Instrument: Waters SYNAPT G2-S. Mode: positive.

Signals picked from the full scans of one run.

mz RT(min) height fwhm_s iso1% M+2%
489.222 11.95 9.6e3 9 28 -
395.213 11.95 8.5e3 9 21 -
484.267 11.95 3.4e3 9 20 -
225.110 11.95 1.7e3 13 - -
467.238 11.95 1.0e3 11 - -
716.465 11.95 9.6e2 11 - -
672.434 11.95 7.8e2 9 - -
963.466 11.95 6.0e2 19 - -
335.129 12.01 7.6e4 7 16 -
351.104 12.01 2.9e4 7 - -
149.018 12.01 1.6e4 7 - -
399.258 12.01 1.4e4 9 - -
299.163 12.01 2.6e3 11 - -
163.034 12.01 2.5e3 21 - -
91.047 12.01 2.1e3 7 - -
205.082 12.01 1.6e3 11 - -
422.244 12.01 1.3e3 7 - -
488.373 12.01 1.0e3 11 - -
199.069 12.01 6.0e2 9 - -
405.268 12.04 2.6e3 6 - -
361.239 12.04 2.4e3 6 - -
269.208 12.04 1.8e3 9 - -
383.285 12.04 1.5e3 6 - -
251.162 12.04 9.4e2 7 - -
377.213 12.04 9.2e2 11 - -
271.154 12.04 8.8e2 13 - -
479.287 12.04 5.8e2 6 - -
329.214 12.04 5.6e2 22 - -
353.235 12.04 4.9e2 6 - -
227.125 12.04 4.8e2 9 - -
219.172 12.07 1.1e3 11 - -
388.399 12.10 2.9e3 9 18 -
277.214 12.13 1.0e3 18 - -
301.142 12.17 2.6e4 9 16 -
149.018 12.17 1.2e4 9 - -
317.117 12.17 2.9e3 7 - -
273.185 12.22 3.1e3 13 19 -
255.175 12.22 6.9e2 15 - -
191.139 12.26 1.8e3 15 - -
252.158 12.28 1.1e3 6 - -
790.583 12.28 9.0e2 4 - -
255.231 12.28 5.4e2 12 - -
746.557 12.30 2.5e3 7 42 -
181.118 12.30 5.2e2 17 - -
658.497 12.35 6.2e3 8 41 -
702.526 12.35 4.9e3 8 36 -
679.426 12.35 8.6e2 11 - -
214.215 12.35 5.1e2 10 - -
575.120 12.38 1.2e4 9 28 -
614.468 12.38 7.8e3 9 39 9
597.102 12.38 7.4e3 9 30 -
613.079 12.38 6.3e3 9 32 -
592.147 12.38 5.0e3 7 29 -
620.180 12.38 1.0e3 10 - -
378.266 12.38 6.3e2 9 - -
618.165 12.38 6.0e2 7 - -
663.451 12.38 5.8e2 13 - -
633.180 12.38 5.7e2 10 - -
421.242 12.38 5.4e2 25 - -
526.409 12.44 6.2e3 8 - -
570.439 12.44 5.4e3 9 21 -
591.371 12.44 1.1e3 8 - -
810.591 12.44 1.1e3 9 - -
483.377 12.44 7.2e2 13 - -
553.410 12.44 7.0e2 7 - -
369.130 12.44 6.2e2 11 - -
482.381 12.47 2.3e3 9 - -
465.355 12.47 1.6e3 12 - -
766.562 12.47 1.4e3 11 - -
678.509 12.47 1.1e3 7 - -
487.335 12.47 9.0e2 8 - -
369.355 12.47 6.7e2 34 32 -
503.312 12.47 6.6e2 9 - -
227.198 12.49 3.9e3 13 17 -
722.534 12.49 1.7e3 7 41 -
443.307 12.49 7.6e2 7 - -
269.248 12.49 6.0e2 14 - -
438.352 12.49 5.8e2 10 - -
614.086 12.49 4.9e2 12 - -
399.278 12.51 8.8e2 6 - -
427.288 12.51 5.1e2 12 - -
228.230 12.53 1.8e3 9 - -
634.474 12.53 1.8e3 7 45 -
678.502 12.53 1.5e3 13 - -
283.225 12.56 3.6e3 8 - -
546.416 12.56 2.2e3 10 - -
590.444 12.56 2.1e3 9 - -
708.588 12.56 1.1e3 28 43 -
668.642 12.56 6.0e2 47 - -
840.327 12.56 5.4e2 40 - -
329.216 12.56 5.2e2 9 - -
209.187 12.56 4.8e2 10 - -
368.431 12.59 4.6e3 8 35 -
327.254 12.59 2.1e3 8 - -
502.387 12.59 1.8e3 8 33 -
117.063 12.59 1.6e3 8 - -
313.216 12.59 1.6e3 10 27 -
343.228 12.59 9.9e2 9 - -
315.179 12.59 9.4e2 9 - -
255.209 12.59 9.0e2 9 - -
